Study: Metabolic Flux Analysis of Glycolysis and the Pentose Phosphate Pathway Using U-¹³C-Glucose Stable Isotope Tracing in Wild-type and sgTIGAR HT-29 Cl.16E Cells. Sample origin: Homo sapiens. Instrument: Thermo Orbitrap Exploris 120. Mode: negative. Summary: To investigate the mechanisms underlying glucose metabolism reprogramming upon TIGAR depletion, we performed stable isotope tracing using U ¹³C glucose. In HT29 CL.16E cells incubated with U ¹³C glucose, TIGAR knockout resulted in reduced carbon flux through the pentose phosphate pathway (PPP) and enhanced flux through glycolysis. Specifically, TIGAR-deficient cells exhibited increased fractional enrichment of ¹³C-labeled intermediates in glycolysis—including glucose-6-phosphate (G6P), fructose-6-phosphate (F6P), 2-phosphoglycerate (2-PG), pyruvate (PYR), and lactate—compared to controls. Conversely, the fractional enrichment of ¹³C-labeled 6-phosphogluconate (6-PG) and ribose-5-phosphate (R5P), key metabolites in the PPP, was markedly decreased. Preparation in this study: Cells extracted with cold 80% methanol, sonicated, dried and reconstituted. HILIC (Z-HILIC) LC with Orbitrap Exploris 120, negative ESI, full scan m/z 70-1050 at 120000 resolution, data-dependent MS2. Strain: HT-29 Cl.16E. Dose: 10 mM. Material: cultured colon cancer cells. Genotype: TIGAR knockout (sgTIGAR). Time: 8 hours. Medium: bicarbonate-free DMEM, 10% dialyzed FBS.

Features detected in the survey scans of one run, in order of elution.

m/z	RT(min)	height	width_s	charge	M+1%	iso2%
134.047	3.63	5.0e5	12	-	-	-
283.264	3.63	4.8e5	12	1	25	-
201.802	3.63	4.0e5	4	-	-	-
502.633	3.63	3.8e5	3	-	-	-
203.067	3.63	3.7e5	2	-	-	-
348.933	3.63	3.7e5	3	-	-	-
444.674	3.63	3.4e5	3	-	-	-
576.565	3.63	3.2e5	4	-	-	-
812.394	3.63	3.1e5	3	-	-	-
234.802	3.63	2.9e5	2	-	-	-
520.604	3.63	2.9e5	3	-	-	-
345.933	3.63	2.8e5	2	-	-	-
446.671	3.63	2.7e5	2	-	-	-
558.594	3.63	2.6e5	3	-	-	-
221.047	3.63	2.5e5	2	-	-	-
230.801	3.63	2.2e5	2	-	-	-
564.585	3.63	2.2e5	3	-	-	-
98.949	3.63	2.1e5	7	-	-	-
574.568	3.63	2.1e5	4	-	-	-
154.881	3.63	2.1e5	4	-	-	-
460.648	3.63	2.0e5	4	-	-	-
344.932	3.63	2.0e5	3	-	-	-
231.803	3.63	2.0e5	1	-	-	-
516.609	3.63	2.0e5	4	-	-	-
232.802	3.63	1.9e5	1	-	-	-
249.111	3.63	1.8e5	2	-	-	-
350.935	3.63	1.8e5	2	-	-	-
234.799	3.63	1.8e5	2	-	-	-
155.866	3.64	1.1e6	4	-	-	-
84.951	3.64	9.7e5	6	-	-	-
170.833	3.64	6.0e5	5	-	-	-
168.836	3.64	4.1e5	4	-	-	-
116.063	3.64	4.0e5	12	-	-	-
281.249	3.64	3.8e5	14	1	25	-
562.588	3.64	3.8e5	3	-	-	-
328.757	3.64	3.6e5	3	-	-	-
159.041	3.64	3.4e5	2	-	-	-
169.831	3.64	3.3e5	4	-	-	-
560.591	3.64	3.3e5	4	-	-	-
504.630	3.64	3.2e5	4	-	-	-
